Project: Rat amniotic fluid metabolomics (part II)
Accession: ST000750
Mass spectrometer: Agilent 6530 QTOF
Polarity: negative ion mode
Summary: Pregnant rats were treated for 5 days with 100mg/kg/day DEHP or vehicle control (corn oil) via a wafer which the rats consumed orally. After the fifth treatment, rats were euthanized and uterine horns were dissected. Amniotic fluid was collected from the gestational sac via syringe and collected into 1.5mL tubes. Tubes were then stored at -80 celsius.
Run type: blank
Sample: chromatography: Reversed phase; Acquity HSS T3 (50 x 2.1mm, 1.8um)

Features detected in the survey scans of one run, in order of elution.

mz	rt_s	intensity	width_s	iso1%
115.956	1468	1.8e3	9	-
790.556	1469	7.6e3	5	58
218.953	1469	1.9e3	10	-
129.936	1470	8.6e3	10	-
834.565	1470	3.4e3	5	50
596.294	1470	2.2e3	5	42
171.945	1470	1.7e3	6	-
545.293	1471	2.5e3	3	-
990.695	1471	2.0e3	3	59
558.300	1471	1.8e3	4	-
242.942	1471	2.1e3	9	-
958.534	1472	3.7e3	6	65
964.550	1472	1.6e3	5	62
606.323	1472	3.9e3	5	37
960.645	1472	1.4e3	2	-
519.405	1473	9.0e3	3	37
128.950	1473	6.3e3	7	-
598.498	1473	5.6e3	3	42
379.269	1473	3.9e3	15	-
530.274	1473	3.7e3	7	-
914.521	1473	3.5e3	10	63
557.449	1473	3.4e3	4	40
841.582	1473	3.3e3	4	-
311.170	1473	2.8e3	9	20
132.868	1473	2.4e3	24	-
842.563	1473	2.2e3	2	-
561.487	1473	2.2e3	6	-
142.929	1473	1.9e3	11	-
906.594	1473	1.6e3	7	-
429.372	1473	1.6e3	5	-
778.547	1473	7.1e3	3	43
507.273	1473	6.3e3	6	29
808.515	1473	5.9e3	4	47
687.544	1473	5.9e3	3	44
894.447	1473	5.9e3	3	50
714.512	1473	5.4e3	4	51
386.237	1473	4.4e3	6	24
542.290	1473	4.3e3	7	57
562.297	1473	4.2e3	7	40
323.220	1473	4.0e3	6	21
531.273	1473	3.9e3	6	35
148.930	1473	3.8e3	6	-
403.164	1473	3.8e3	4	24
110.976	1473	3.7e3	4	-
431.195	1473	3.3e3	4	-
351.251	1473	3.0e3	5	20
888.461	1473	3.0e3	3	61
864.577	1473	2.9e3	4	65
607.456	1473	2.9e3	3	-
461.361	1473	2.8e3	4	40
788.534	1473	2.8e3	4	-
293.178	1473	2.7e3	6	18
566.284	1473	2.0e3	5	-
479.283	1473	2.0e3	8	-
793.550	1473	2.0e3	3	-
691.534	1473	1.9e3	7	57
660.498	1473	1.8e3	2	-
659.386	1473	1.8e3	5	50
794.560	1473	1.7e3	3	-
179.056	1473	1.6e3	7	-
529.283	1473	1.6e3	2	-
509.376	1473	1.5e3	4	-
227.201	1473	1.4e3	5	-
146.925	1474	1.0e4	4	-
485.274	1474	1.0e4	4	-
255.232	1474	8.7e3	4	18
192.928	1474	8.0e3	4	-
486.278	1474	7.7e3	4	41
393.373	1474	7.1e3	3	25
283.264	1474	6.7e3	4	23
738.511	1474	5.7e3	5	53
619.290	1474	5.6e3	5	33
657.473	1474	5.6e3	4	-
663.411	1474	4.6e3	4	39
194.924	1474	3.3e3	4	-
768.555	1474	3.0e3	6	43
528.273	1474	2.6e3	7	-
541.304	1474	2.5e3	3	-
190.928	1474	2.3e3	5	-
377.273	1474	2.2e3	7	-
710.512	1474	1.8e3	5	60
150.932	1474	1.8e3	4	-
674.511	1474	1.7e3	4	-
916.604	1474	1.7e3	4	-
281.248	1474	1.6e3	4	-
728.523	1474	1.0e4	4	41
661.397	1474	3.4e3	4	-
760.529	1474	2.1e3	4	-
912.460	1474	1.9e3	2	61
762.519	1475	3.6e3	4	52
832.527	1475	3.5e3	3	58
789.547	1475	2.6e3	5	-
596.525	1475	3.8e3	4	-
529.278	1475	1.6e3	4	-
303.231	1475	1.5e3	4	-
724.859	1476	5.7e3	4	-
518.289	1476	3.1e3	7	-
391.288	1476	2.7e3	35	-
868.452	1476	1.6e3	3	-
98.939	1476	4.9e3	8	-
145.926	1476	4.8e3	13	-
132.942	1476	4.7e3	7	-
800.541	1476	2.6e3	3	-
574.496	1476	2.4e3	4	42
822.444	1476	2.3e3	3	63
504.262	1476	2.0e3	4	45
207.967	1476	1.6e3	11	-
878.588	1477	4.8e3	12	61
842.563	1477	3.7e3	4	81
134.887	1477	3.5e3	7	-
221.947	1477	3.0e3	13	-
512.282	1477	2.6e3	7	-
552.270	1477	1.9e3	11	46
633.475	1477	2.7e3	4	45
339.201	1477	1.6e3	11	-
327.185	1478	2.1e3	7	-
768.535	1479	3.4e3	5	-
851.628	1479	1.4e3	5	-
846.550	1480	5.7e3	5	46
908.529	1480	2.3e3	3	49
766.518	1480	5.0e3	3	45
583.458	1480	2.6e3	5	-
770.535	1480	1.5e3	5	56
573.430	1481	2.2e3	5	-
916.527	1481	1.9e3	6	43
381.373	1481	6.3e3	3	32
884.560	1481	4.1e3	4	54
118.925	1481	2.3e3	16	-
362.944	1481	1.9e3	7	35
136.893	1481	1.6e3	9	-
510.303	1481	1.5e3	3	43
596.526	1482	3.2e3	4	44
163.898	1482	3.2e3	6	-
159.947	1482	3.1e3	10	-
806.553	1482	2.9e3	4	49
946.537	1482	1.8e3	4	58
554.322	1482	1.5e3	3	-
174.955	1482	1.0e4	12	-
231.930	1482	2.4e3	8	-
119.909	1482	2.1e3	7	-
211.918	1482	1.8e3	7	-
922.574	1483	4.3e3	5	52
242.943	1483	2.6e3	10	-
164.927	1483	2.0e3	10	-
203.972	1483	1.9e3	7	-
984.548	1483	1.6e3	3	53
844.561	1483	3.0e3	7	57
880.572	1484	5.2e3	3	53
942.538	1484	2.1e3	4	51
870.569	1484	1.5e3	3	-
134.865	1484	2.4e3	5	-
803.593	1485	3.8e3	4	-
791.568	1485	2.4e3	6	-
869.600	1485	2.3e3	3	-
792.550	1485	1.7e3	3	-
147.927	1485	1.5e3	32	-
896.461	1486	2.4e3	4	53
862.584	1486	2.3e3	6	60
584.523	1486	1.9e3	4	-
788.581	1487	6.8e3	6	53
683.489	1488	8.4e3	5	46
700.529	1488	7.2e3	4	46
367.358	1488	6.3e3	4	29
633.473	1488	3.3e3	4	40
515.290	1488	1.8e3	4	33
725.767	1488	1.5e3	5	-
496.285	1488	1.4e3	4	-
435.346	1489	1.8e3	5	-
148.930	1489	1.5e3	11	-
798.546	1489	3.7e3	5	51
890.522	1489	3.7e3	8	70
824.582	1490	1.7e3	5	59
760.530	1490	7.4e3	5	50
934.535	1490	4.2e3	6	57
862.563	1490	1.5e3	4	60
802.571	1491	2.4e3	8	48
828.594	1492	4.5e3	3	-
649.461	1492	4.4e3	7	41
777.607	1492	1.9e3	4	-
906.585	1492	3.1e3	6	55
858.528	1493	2.1e3	3	62
609.474	1493	8.1e3	5	45
946.580	1493	7.2e3	5	58
868.564	1493	5.1e3	5	53
599.446	1493	5.0e3	5	37
828.607	1493	4.6e3	4	-
829.593	1493	2.2e3	7	-
134.865	1494	2.3e3	21	-
115.957	1494	2.3e3	10	-
651.462	1494	1.9e3	8	-
964.538	1494	1.9e3	5	56
231.932	1494	2.5e3	8	-
827.628	1495	6.3e3	6	-
173.956	1495	6.0e3	5	-
842.592	1495	3.7e3	4	62
119.911	1495	1.6e3	8	-
203.973	1495	2.2e3	8	-
163.897	1495	2.0e3	8	-
134.890	1495	1.9e3	9	-
362.945	1495	1.7e3	5	-
